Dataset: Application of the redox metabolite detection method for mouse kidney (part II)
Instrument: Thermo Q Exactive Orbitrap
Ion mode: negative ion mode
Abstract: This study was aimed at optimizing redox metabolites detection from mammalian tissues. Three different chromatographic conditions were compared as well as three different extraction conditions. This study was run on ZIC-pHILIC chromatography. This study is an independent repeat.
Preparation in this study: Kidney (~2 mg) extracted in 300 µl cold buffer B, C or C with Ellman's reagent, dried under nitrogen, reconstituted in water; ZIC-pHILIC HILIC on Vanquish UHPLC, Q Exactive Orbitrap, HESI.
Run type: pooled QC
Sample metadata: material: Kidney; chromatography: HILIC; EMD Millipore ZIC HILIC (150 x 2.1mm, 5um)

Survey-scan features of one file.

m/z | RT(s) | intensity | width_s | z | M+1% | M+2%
105.056 | 476 | 6.2e4 | 6 | - | - | -
333.069 | 476 | 5.8e4 | 6 | - | - | -
332.916 | 476 | 5.5e4 | 10 | - | - | -
337.058 | 476 | 4.9e4 | 9 | - | - | -
306.051 | 477 | 2.5e5 | 12 | - | - | -
335.042 | 477 | 4.1e5 | 19 | 1 | 13 | -
299.062 | 477 | 1.8e5 | 9 | - | - | -
254.697 | 477 | 1.4e5 | 6 | 3 | 57 | -
133.014 | 477 | 1.1e5 | 73 | - | - | -
334.046 | 477 | 8.7e4 | 13 | - | - | -
150.002 | 477 | 7.9e4 | 18 | - | - | -
229.000 | 477 | 6.5e4 | 16 | - | - | -
322.047 | 477 | 6.1e4 | 10 | - | - | -
287.125 | 477 | 5.9e4 | 7 | - | - | -
185.118 | 477 | 5.4e4 | 7 | - | - | -
221.182 | 477 | 5.2e4 | 7 | - | - | -
500.078 | 479 | 1.0e5 | 11 | 1 | 10 | -
208.986 | 479 | 3.7e5 | 40 | - | - | -
135.024 | 479 | 3.0e5 | 7 | - | - | -
185.969 | 479 | 2.9e5 | 19 | - | - | -
146.082 | 479 | 2.0e5 | 15 | - | - | -
319.990 | 479 | 1.8e5 | 15 | - | - | -
134.865 | 479 | 1.6e5 | 36 | - | - | -
343.052 | 479 | 1.3e5 | 17 | - | - | -
198.072 | 479 | 1.2e5 | 10 | - | - | -
136.863 | 479 | 1.1e5 | 9 | - | - | -
158.119 | 479 | 9.2e4 | 16 | - | - | -
341.019 | 479 | 9.1e4 | 9 | - | - | -
333.995 | 479 | 8.8e4 | 3 | - | - | -
308.067 | 479 | 8.6e4 | 4 | - | - | -
127.897 | 479 | 8.5e4 | 22 | - | - | -
158.983 | 479 | 7.3e4 | 7 | - | - | -
250.947 | 479 | 6.9e4 | 10 | - | - | -
329.062 | 479 | 6.8e4 | 12 | - | - | -
479.099 | 479 | 6.1e4 | 4 | - | - | -
371.066 | 479 | 6.0e4 | 6 | - | - | -
524.986 | 479 | 5.6e4 | 10 | - | - | -
323.060 | 479 | 5.4e4 | 4 | - | - | -
325.041 | 479 | 5.3e4 | 10 | - | - | -
249.171 | 479 | 5.0e4 | 4 | - | - | -
254.221 | 479 | 4.7e4 | 4 | - | - | -
476.013 | 479 | 4.7e4 | 4 | - | - | -
192.988 | 480 | 3.5e5 | 18 | - | - | -
132.868 | 480 | 3.0e5 | 31 | - | - | -
74.007 | 480 | 2.7e5 | 13 | - | - | -
309.063 | 480 | 1.9e5 | 11 | - | - | -
339.976 | 480 | 1.3e5 | 16 | - | - | -
210.983 | 480 | 1.2e5 | 27 | - | - | -
160.098 | 480 | 1.1e5 | 18 | - | - | -
245.114 | 480 | 1.0e5 | 15 | - | - | -
74.962 | 480 | 1.0e5 | 22 | - | - | -
354.947 | 480 | 9.1e4 | 17 | - | - | -
114.476 | 480 | 8.0e4 | 6 | - | - | -
213.143 | 480 | 5.5e4 | 22 | - | - | -
284.025 | 480 | 5.3e4 | 4 | - | - | -
220.147 | 480 | 4.9e4 | 4 | - | - | -
184.961 | 482 | 5.2e5 | 19 | - | - | -
239.003 | 482 | 5.1e5 | 15 | - | - | -
383.115 | 482 | 4.5e5 | 15 | - | - | -
293.049 | 482 | 4.5e5 | 15 | - | - | -
75.009 | 482 | 3.9e5 | 24 | - | - | -
173.093 | 482 | 3.1e5 | 15 | - | - | -
151.040 | 482 | 2.4e5 | 108 | - | - | -
271.067 | 482 | 2.0e5 | 13 | - | - | -
478.096 | 482 | 1.8e5 | 11 | - | - | -
313.023 | 482 | 1.7e5 | 11 | - | - | -
341.147 | 482 | 1.5e5 | 13 | - | - | -
155.000 | 482 | 1.4e5 | 13 | - | - | -
194.986 | 482 | 1.2e5 | 16 | - | - | -
481.023 | 482 | 9.9e4 | 4 | - | - | -
183.103 | 482 | 9.6e4 | 7 | - | - | -
220.119 | 482 | 9.4e4 | 12 | - | - | -
296.135 | 482 | 9.0e4 | 11 | - | - | -
323.079 | 482 | 8.0e4 | 7 | - | - | -
326.073 | 482 | 6.4e4 | 10 | - | - | -
336.046 | 482 | 6.0e4 | 4 | - | - | -
372.949 | 482 | 4.9e4 | 18 | - | - | -
679.960 | 482 | 4.6e4 | 4 | - | - | -
634.991 | 483 | 1.9e5 | 12 | - | - | -
656.973 | 483 | 1.7e5 | 13 | - | - | -
154.963 | 483 | 1.6e5 | 16 | - | - | -
125.900 | 483 | 1.5e5 | 22 | - | - | -
138.968 | 483 | 1.4e5 | 16 | - | - | -
238.007 | 483 | 1.3e5 | 14 | - | - | -
308.995 | 483 | 1.3e5 | 20 | - | - | -
396.932 | 483 | 1.2e5 | 16 | - | - | -
340.968 | 483 | 1.1e5 | 10 | - | - | -
289.037 | 483 | 9.3e4 | 12 | - | - | -
228.205 | 483 | 8.1e4 | 6 | - | - | -
398.928 | 483 | 6.4e4 | 13 | - | - | -
368.158 | 483 | 6.1e4 | 4 | - | - | -
357.067 | 483 | 5.7e4 | 4 | - | - | -
351.008 | 483 | 5.2e4 | 4 | - | - | -
137.034 | 485 | 4.6e5 | 18 | - | - | -
229.958 | 485 | 2.3e5 | 16 | - | - | -
135.034 | 485 | 2.1e5 | 19 | - | - | -
123.999 | 485 | 1.3e5 | 18 | - | - | -
316.971 | 485 | 9.9e4 | 12 | - | - | -
226.000 | 485 | 9.9e4 | 9 | - | - | -
635.993 | 485 | 8.8e4 | 6 | - | - | -
315.985 | 485 | 7.7e4 | 8 | - | - | -
345.068 | 485 | 6.6e4 | 21 | - | - | -
75.045 | 485 | 5.8e4 | 6 | - | - | -
301.104 | 485 | 5.8e4 | 7 | - | - | -
172.142 | 485 | 5.4e4 | 30 | - | - | -
334.058 | 485 | 5.2e4 | 7 | - | - | -
272.975 | 485 | 4.9e4 | 10 | - | - | -
463.012 | 485 | 4.8e4 | 4 | - | - | -
320.983 | 485 | 4.8e4 | 9 | - | - | -
89.024 | 486 | 5.6e5 | 51 | - | - | -
334.991 | 486 | 2.3e5 | 22 | 1 | 15 | -
328.060 | 486 | 2.3e5 | 21 | - | - | -
496.992 | 486 | 1.4e5 | 10 | 1 | 30 | -
475.010 | 486 | 1.3e5 | 14 | - | - | -
320.998 | 486 | 1.1e5 | 13 | - | - | -
108.004 | 486 | 9.4e4 | 15 | - | - | -
678.957 | 486 | 8.3e4 | 15 | - | - | -
213.982 | 486 | 7.5e4 | 9 | - | - | -
152.989 | 486 | 6.8e4 | 25 | - | - | -
311.062 | 486 | 6.7e4 | 7 | - | - | -
249.171 | 486 | 6.6e4 | 4 | - | - | -
323.043 | 486 | 6.6e4 | 10 | - | - | -
636.987 | 486 | 5.9e4 | 9 | - | - | -
250.947 | 486 | 5.9e4 | 6 | - | - | -
657.975 | 486 | 5.1e4 | 13 | - | - | -
225.150 | 486 | 5.1e4 | 4 | - | - | -
127.897 | 486 | 5.0e4 | 9 | - | - | -
135.072 | 486 | 4.8e4 | 6 | - | - | -
257.981 | 487 | 1.0e5 | 6 | - | - | -
315.057 | 488 | 3.2e5 | 18 | 1 | 4 | -
180.991 | 488 | 3.0e5 | 18 | - | - | -
93.035 | 488 | 2.7e5 | 166 | - | - | -
214.996 | 488 | 2.7e5 | 24 | - | - | -
135.025 | 488 | 2.5e5 | 10 | - | - | -
222.991 | 488 | 7.4e4 | 11 | - | - | -
229.000 | 488 | 6.4e4 | 3 | - | - | -
372.911 | 488 | 6.2e4 | 6 | - | - | -
250.152 | 488 | 5.5e4 | 7 | - | - | -
141.092 | 488 | 4.8e4 | 6 | - | - | -
115.004 | 489 | 3.9e5 | 24 | - | - | -
157.012 | 489 | 2.5e5 | 24 | - | - | -
133.087 | 489 | 1.5e5 | 173 | - | - | -
216.993 | 489 | 1.4e5 | 10 | - | - | -
182.988 | 489 | 1.2e5 | 15 | - | - | -
197.004 | 489 | 9.5e4 | 7 | - | - | -
210.931 | 489 | 7.4e4 | 18 | - | - | -
136.863 | 489 | 7.1e4 | 9 | - | - | -
187.098 | 489 | 6.7e4 | 27 | - | - | -
420.965 | 489 | 6.2e4 | 9 | - | - | -
220.147 | 489 | 6.0e4 | 3 | - | - | -
193.123 | 489 | 5.6e4 | 6 | - | - | -
326.098 | 489 | 5.6e4 | 6 | - | - | -
324.099 | 489 | 5.1e4 | 12 | - | - | -
303.033 | 489 | 5.0e4 | 13 | - | - | -
323.008 | 489 | 4.9e4 | 4 | - | - | -
247.994 | 489 | 4.7e4 | 4 | - | - | -
286.038 | 490 | 6.2e4 | 10 | - | - | -
161.009 | 491 | 2.8e5 | 37 | - | - | -
437.026 | 491 | 6.5e4 | 12 | - | - | -
546.957 | 491 | 6.4e4 | 12 | 1 | 14 | -
348.056 | 491 | 6.3e4 | 8 | - | - | -
444.937 | 491 | 6.1e4 | 10 | - | - | -
221.182 | 491 | 5.3e4 | 4 | - | - | -
336.057 | 491 | 4.9e4 | 4 | - | - | -
312.168 | 491 | 4.7e4 | 12 | - | - | -
187.061 | 491 | 4.6e4 | 15 | - | - | -
325.095 | 492 | 2.7e5 | 10 | - | - | -
262.976 | 492 | 4.7e4 | 10 | - | - | -
378.966 | 492 | 1.5e5 | 13 | - | - | -
219.045 | 492 | 1.2e5 | 16 | - | - | -
145.020 | 492 | 1.1e5 | 6 | - | - | -
145.051 | 492 | 1.0e5 | 48 | - | - | -
185.082 | 492 | 9.0e4 | 13 | - | - | -
134.047 | 492 | 7.1e4 | 16 | - | - | -
297.153 | 492 | 5.5e4 | 11 | - | - | -
97.004 | 492 | 5.2e4 | 7 | - | - | -
219.012 | 492 | 4.7e4 | 7 | - | - | -
337.041 | 494 | 4.3e5 | 16 | 1 | 15 | 5
217.048 | 494 | 3.9e5 | 16 | - | - | -
291.036 | 494 | 3.1e5 | 11 | 1 | 14 | -
319.031 | 494 | 1.9e5 | 12 | - | - | -
208.010 | 494 | 8.7e4 | 13 | - | - | -
127.040 | 494 | 6.7e4 | 30 | - | - | -
274.130 | 494 | 6.2e4 | 4 | - | - | -
325.041 | 494 | 5.0e4 | 4 | - | - | -
135.971 | 495 | 4.8e5 | 70 | - | - | -
157.037 | 495 | 3.5e5 | 19 | - | - | -
88.040 | 495 | 1.5e5 | 30 | - | - | -
594.063 | 495 | 8.2e4 | 9 | - | - | -
220.936 | 495 | 7.0e4 | 12 | - | - | -
185.118 | 495 | 6.9e4 | 27 | - | - | -
94.984 | 495 | 4.9e4 | 9 | - | - | -
326.073 | 495 | 4.8e4 | 4 | - | - | -
285.536 | 496 | 3.5e5 | 12 | - | - | -
144.006 | 497 | 2.8e5 | 22 | - | - | -
297.883 | 497 | 9.6e4 | 43 | - | - | -
210.983 | 497 | 8.5e4 | 15 | - | - | -
131.071 | 497 | 6.6e4 | 16 | - | - | -
317.109 | 497 | 6.1e4 | 14 | - | - | -
213.982 | 497 | 5.2e4 | 13 | - | - | -
137.024 | 497 | 5.0e4 | 28 | - | - | -
114.936 | 497 | 4.7e4 | 36 | - | - | -
139.985 | 498 | 5.4e5 | 6 | - | - | -
122.968 | 498 | 3.3e5 | 34 | - | - | -
157.087 | 498 | 1.6e5 | 169 | - | - | -
295.885 | 498 | 1.3e5 | 27 | - | - | -
160.025 | 498 | 8.9e4 | 15 | - | - | -
140.966 | 498 | 7.0e4 | 31 | - | - | -
182.007 | 498 | 7.0e4 | 10 | - | - | -
95.980 | 500 | 4.1e5 | 398 | - | - | -
125.900 | 500 | 1.2e5 | 6 | - | - | -
258.921 | 500 | 1.2e5 | 12 | - | - | -
298.914 | 500 | 8.4e4 | 22 | - | - | -
162.960 | 500 | 7.9e4 | 27 | - | - | -
114.020 | 500 | 7.8e4 | 39 | - | - | -
154.015 | 500 | 7.6e4 | 22 | - | - | -
223.134 | 500 | 7.2e4 | 6 | - | - | -
125.061 | 500 | 5.3e4 | 10 | - | - | -
110.025 | 500 | 5.2e4 | 10 | - | - | -
194.940 | 500 | 5.0e4 | 21 | - | - | -
192.973 | 500 | 4.6e4 | 24 | - | - | -
294.904 | 501 | 6.8e4 | 22 | - | - | -
203.054 | 501 | 4.5e5 | 16 | - | - | -
142.999 | 501 | 4.0e5 | 48 | - | - | -
130.023 | 501 | 1.7e5 | 21 | - | - | -
199.000 | 501 | 1.3e5 | 33 | - | - | -
285.045 | 501 | 1.2e5 | 17 | - | - | -
382.063 | 501 | 9.1e4 | 20 | 1 | 23 | -
116.928 | 501 | 7.7e4 | 31 | - | - | -
305.051 | 501 | 7.5e4 | 12 | - | - | -
262.907 | 501 | 7.1e4 | 12 | - | - | -
150.002 | 501 | 5.8e4 | 39 | - | - | -
372.124 | 501 | 5.5e4 | 12 | - | - | -
237.029 | 501 | 5.2e4 | 14 | - | - | -
363.023 | 501 | 5.1e4 | 7 | - | - | -
294.135 | 501 | 5.1e4 | 5 | - | - | -
371.137 | 501 | 5.1e4 | 10 | - | - | -
243.981 | 501 | 4.8e4 | 3 | - | - | -
394.965 | 503 | 4.6e5 | 3 | 1 | 15 | 10
243.046 | 503 | 1.5e5 | 15 | - | - | -
288.120 | 503 | 1.2e5 | 9 | - | - | -
173.957 | 503 | 1.0e5 | 19 | - | - | -
381.981 | 503 | 8.7e4 | 24 | - | - | -
257.981 | 503 | 7.9e4 | 4 | - | - | -
355.088 | 503 | 7.0e4 | 11 | - | - | -
320.092 | 503 | 6.1e4 | 12 | - | - | -
334.896 | 503 | 6.0e4 | 18 | - | - | -
331.000 | 503 | 5.7e4 | 12 | - | - | -
328.879 | 503 | 5.5e4 | 10 | - | - | -
170.028 | 503 | 5.3e4 | 39 | - | - | -
96.977 | 504 | 2.4e5 | 7 | - | - | -
228.932 | 504 | 2.2e5 | 26 | - | - | -
154.947 | 504 | 1.2e5 | 24 | - | - | -
204.913 | 504 | 1.2e5 | 28 | - | - | -
246.930 | 504 | 4.8e4 | 13 | - | - | -
309.018 | 504 | 4.8e4 | 13 | - | - | -
198.954 | 506 | 1.0e5 | 34 | - | - | -
184.968 | 506 | 6.4e4 | 22 | - | - | -
376.137 | 506 | 5.3e4 | 9 | - | - | -
188.939 | 507 | 2.7e5 | 33 | - | - | -
222.915 | 507 | 1.2e5 | 25 | - | - | -
244.906 | 507 | 7.1e4 | 19 | - | - | -
276.932 | 507 | 7.1e4 | 17 | - | - | -
320.896 | 507 | 6.8e4 | 15 | - | - | -
284.125 | 507 | 6.2e4 | 18 | - | - | -
153.092 | 507 | 4.8e4 | 16 | - | - | -
239.115 | 509 | 5.2e5 | 13 | - | - | -
142.999 | 509 | 5.1e5 | 4 | - | - | -
140.978 | 509 | 1.8e5 | 30 | - | - | -
138.942 | 509 | 6.4e4 | 24 | - | - | -
369.121 | 510 | 4.6e4 | 12 | - | - | -
99.009 | 510 | 3.8e5 | 13 | - | - | -
156.943 | 510 | 1.9e5 | 28 | - | - | -
206.950 | 510 | 1.3e5 | 30 | - | - | -
169.014 | 510 | 1.1e5 | 25 | - | - | -
174.955 | 510 | 6.5e4 | 22 | - | - | -
140.988 | 510 | 5.0e4 | 21 | - | - | -
111.045 | 510 | 4.8e4 | 33 | - | - | -
232.925 | 512 | 1.1e5 | 6 | - | - | -
200.174 | 512 | 6.6e4 | 31 | - | - | -
250.153 | 512 | 5.8e4 | 10 | - | - | -
94.984 | 512 | 5.3e4 | 15 | - | - | -
151.040 | 513 | 2.1e5 | 6 | - | - | -
240.118 | 513 | 6.7e4 | 9 | - | - | -
159.066 | 513 | 6.3e4 | 36 | - | - | -
236.005 | 515 | 2.3e5 | 29 | - | - | -
83.014 | 515 | 1.2e5 | 30 | - | - | -
364.052 | 515 | 7.6e4 | 30 | - | - | -
328.964 | 515 | 6.0e4 | 4 | - | - | -
91.040 | 515 | 5.3e4 | 15 | - | - | -
258.944 | 515 | 5.1e4 | 7 | - | - | -
485.203 | 515 | 4.6e4 | 18 | - | - | -
141.980 | 516 | 2.4e5 | 22 | - | - | -
96.977 | 516 | 2.3e5 | 6 | - | - | -
196.984 | 516 | 2.1e5 | 170 | - | - | -
242.052 | 516 | 1.8e5 | 12 | - | - | -
213.186 | 516 | 7.3e4 | 24 | - | - | -
187.061 | 516 | 6.8e4 | 13 | - | - | -
226.039 | 516 | 5.5e4 | 18 | - | - | -
160.949 | 516 | 5.4e4 | 25 | - | - | -
229.987 | 516 | 5.3e4 | 3 | - | - | -
146.046 | 516 | 5.2e4 | 10 | - | - | -
275.041 | 516 | 5.1e4 | 3 | - | - | -
169.123 | 516 | 4.7e4 | 28 | - | - | -
308.099 | 518 | 1.8e5 | 13 | - | - | -
153.017 | 518 | 1.6e5 | 18 | - | - | -
203.104 | 518 | 9.3e4 | 16 | - | - | -
213.002 | 518 | 6.1e4 | 31 | - | - | -
366.040 | 518 | 5.4e4 | 12 | - | - | -
131.071 | 518 | 5.4e4 | 10 | - | - | -
359.120 | 519 | 1.8e5 | 14 | - | - | -
83.014 | 519 | 1.6e5 | 4 | - | - | -
383.986 | 519 | 1.4e5 | 15 | - | - | -
189.088 | 519 | 1.3e5 | 13 | - | - | -
185.118 | 519 | 6.2e4 | 12 | - | - | -
191.067 | 519 | 5.9e4 | 12 | - | - | -
328.925 | 519 | 5.3e4 | 39 | - | - | -
299.025 | 519 | 5.2e4 | 7 | - | - | -
406.737 | 519 | 5.0e4 | 3 | - | - | -
298.114 | 520 | 3.9e5 | 12 | 1 | 13 | -
318.131 | 520 | 1.1e5 | 10 | - | - | -
215.033 | 521 | 5.8e5 | 16 | - | - | -
353.073 | 521 | 5.1e5 | 16 | 1 | 22 | -
439.149 | 521 | 3.8e5 | 15 | 1 | 21 | -
161.046 | 521 | 3.6e5 | 30 | - | - | -
310.078 | 521 | 3.6e5 | 12 | 1 | 10 | -
292.067 | 521 | 2.0e5 | 9 | 1 | 16 | -
217.029 | 521 | 1.7e5 | 18 | - | - | -
361.007 | 521 | 1.3e5 | 13 | - | - | -
219.070 | 521 | 1.2e5 | 12 | - | - | -
366.109 | 521 | 1.1e5 | 13 | - | - | -
152.981 | 521 | 9.9e4 | 36 | - | - | -
293.051 | 521 | 9.7e4 | 10 | - | - | -
282.033 | 521 | 7.7e4 | 13 | - | - | -
397.018 | 521 | 7.3e4 | 12 | - | - | -
130.999 | 521 | 7.0e4 | 9 | - | - | -
250.948 | 521 | 5.4e4 | 7 | - | - | -
131.024 | 521 | 5.3e4 | 6 | - | - | -
332.012 | 521 | 5.2e4 | 13 | - | - | -
294.993 | 521 | 5.1e4 | 10 | - | - | -
75.045 | 521 | 5.1e4 | 27 | - | - | -
357.068 | 522 | 1.8e5 | 12 | 1 | 4 | -
283.030 | 522 | 3.1e5 | 16 | - | - | -
96.977 | 522 | 2.4e5 | 6 | - | - | -
141.017 | 522 | 2.2e5 | 21 | - | - | -
387.078 | 522 | 1.5e5 | 15 | - | - | -
148.033 | 522 | 1.1e5 | 28 | - | - | -
149.046 | 522 | 1.1e5 | 16 | - | - | -
686.103 | 522 | 1.0e5 | 10 | 1 | 29 | -
125.024 | 522 | 8.6e4 | 10 | - | - | -
218.031 | 522 | 8.1e4 | 31 | - | - | -
239.140 | 522 | 7.1e4 | 39 | - | - | -
92.022 | 522 | 6.7e4 | 34 | - | - | -
122.033 | 522 | 6.5e4 | 31 | - | - | -
141.092 | 522 | 6.5e4 | 33 | - | - | -
105.056 | 522 | 5.9e4 | 6 | - | - | -
431.030 | 522 | 5.8e4 | 4 | - | - | -
307.084 | 522 | 4.9e4 | 12 | - | - | -
156.982 | 522 | 4.8e4 | 7 | - | - | -
401.058 | 523 | 9.9e4 | 16 | 1 | 7 | -
353.054 | 524 | 5.6e5 | 12 | 1 | 13 | -
112.988 | 524 | 4.4e5 | 37 | - | - | -
367.105 | 524 | 3.9e5 | 13 | 1 | 17 | -
348.028 | 524 | 1.4e5 | 18 | - | - | -
334.126 | 524 | 1.2e5 | 9 | 1 | 6 | -
169.087 | 524 | 8.0e4 | 49 | - | - | -
194.082 | 524 | 7.5e4 | 40 | - | - | -
370.100 | 524 | 7.5e4 | 13 | - | - | -
216.036 | 524 | 6.4e4 | 10 | - | - | -
429.152 | 524 | 5.6e4 | 13 | - | - | -
234.158 | 524 | 5.4e4 | 4 | - | - | -
250.153 | 524 | 5.3e4 | 4 | - | - | -
331.555 | 525 | 2.4e5 | 13 | 1 | 9 | -
394.965 | 525 | 2.4e5 | 3 | - | - | -
163.073 | 525 | 1.6e5 | 6 | - | - | -
182.964 | 525 | 1.4e5 | 166 | - | - | -
194.991 | 525 | 1.2e5 | 31 | - | - | -
346.089 | 525 | 1.2e5 | 4 | - | - | -
245.012 | 525 | 1.1e5 | 7 | - | - | -
176.044 | 525 | 1.0e5 | 10 | - | - | -
175.014 | 525 | 8.9e4 | 6 | - | - | -
96.985 | 525 | 8.6e4 | 12 | - | - | -
463.093 | 525 | 8.3e4 | 11 | - | - | -
465.028 | 525 | 8.2e4 | 9 | - | - | -
286.919 | 525 | 7.9e4 | 21 | - | - | -
353.090 | 525 | 7.6e4 | 9 | - | - | -
232.924 | 525 | 5.8e4 | 3 | - | - | -
381.031 | 525 | 5.4e4 | 13 | - | - | -
390.982 | 525 | 4.9e4 | 4 | - | - | -
103.040 | 525 | 4.8e4 | 9 | - | - | -
288.120 | 526 | 4.8e4 | 6 | - | - | -
272.089 | 527 | 3.3e5 | 22 | - | - | -
95.014 | 527 | 1.0e5 | 16 | - | - | -
333.046 | 527 | 5.8e4 | 13 | - | - | -
610.610 | 527 | 5.3e4 | 10 | 2 | 85 | -
280.207 | 527 | 5.1e4 | 12 | - | - | -
378.073 | 527 | 4.8e4 | 9 | - | - | -
90.971 | 528 | 4.3e5 | 16 | - | - | -
143.035 | 528 | 3.2e5 | 32 | - | - | -
235.170 | 528 | 1.8e5 | 9 | 1 | 16 | -
